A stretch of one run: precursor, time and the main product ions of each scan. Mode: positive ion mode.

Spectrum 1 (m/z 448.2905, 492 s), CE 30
m/z	intensidade %
59.0726	58.8
67.0304	69.4
88.1119	100.0
95.0854	67.2
113.0598	63.6
141.0476	57.7
245.7567	76.0
268.7383	76.6
381.6822	69.1

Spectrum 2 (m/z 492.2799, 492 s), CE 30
m/z	intensidade %
54.6803	90.9
74.1666	89.6
135.3306	100.0
204.7966	77.1
243.7893	79.3

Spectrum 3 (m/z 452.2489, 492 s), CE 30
m/z	intensidade %
50.4911	87.8
53.1067	88.9
62.8146	94.4
111.3378	87.4
232.7159	83.1
239.1480	100.0
277.9375	80.5
319.7180	92.1

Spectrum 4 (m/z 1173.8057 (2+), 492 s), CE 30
m/z	intensidade %
172.8585	26.9
182.2234	27.8
184.0737	100.0
206.4342	26.9
215.6490	26.5
219.0343	31.8
223.8165	27.4
238.5553	28.0
247.2823	30.5
251.9828	29.8
343.2854	28.2
379.2427	26.8
400.3744	26.4
438.1385	30.0
446.3917	31.6
466.9325	29.1
497.5874	29.3
514.5558	27.1
547.5507	27.1
622.3913	29.5
710.8595	30.2
739.6624	26.7
799.6482	28.7
858.6822	28.9
1108.4430	28.8
1183.4500	29.4
1230.8733	27.7
1248.2233	28.6
1489.2369	30.0
1583.1851	32.6
1751.3771	27.5
1847.6503	31.5
2215.1389	32.1
2240.8716	26.6
2251.1140	30.0
2315.5105	26.9

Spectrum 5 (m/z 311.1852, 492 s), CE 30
m/z	intensidade %
126.8422	88.3
139.1230	93.8
217.6657	86.2
273.4063	100.0

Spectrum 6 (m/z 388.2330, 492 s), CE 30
m/z	intensidade %
88.1121	100.0
100.3500	42.0
101.2155	45.0
101.2265	39.7
189.8820	39.1
195.6075	42.1
316.0609	43.0

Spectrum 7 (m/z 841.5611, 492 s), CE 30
m/z	intensidade %
162.9553	5.0
184.0732	100.0
185.0775	4.3
248.1501	3.3
442.8488	3.5
783.4406	6.5

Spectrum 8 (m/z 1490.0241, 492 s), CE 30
m/z	intensidade %
184.0732	100.0
285.1816	14.1
286.9318	10.1
354.8108	10.4
417.6799	11.5
543.7784	10.4

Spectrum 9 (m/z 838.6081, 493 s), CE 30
m/z	intensidade %
184.0732	100.0
185.0773	4.0
780.5524	3.2

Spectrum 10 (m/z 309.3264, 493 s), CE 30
m/z	intensidade %
61.9945	6.3
109.1015	6.4
123.0807	7.3
262.9274	6.6
309.3265	100.0

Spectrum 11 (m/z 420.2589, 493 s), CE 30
m/z	intensidade %
68.0405	81.7
97.0643	100.0
148.1541	81.9
163.1310	83.7

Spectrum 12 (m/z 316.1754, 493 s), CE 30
m/z	intensidade %
55.4503	100.0

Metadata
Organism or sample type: Caenorhabditis elegans
Instrument: Thermo Orbitrap ID-X Tribrid
Study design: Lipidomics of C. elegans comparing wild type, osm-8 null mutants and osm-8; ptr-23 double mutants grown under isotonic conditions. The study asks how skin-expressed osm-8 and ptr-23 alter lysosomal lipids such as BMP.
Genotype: wild type
Time: day 1 adult
Material: whole worms (day 1 adults)
Method: positive mode lipidomics, C18
Medium: NGM plates with OP50, 51 mM NaCl
Study: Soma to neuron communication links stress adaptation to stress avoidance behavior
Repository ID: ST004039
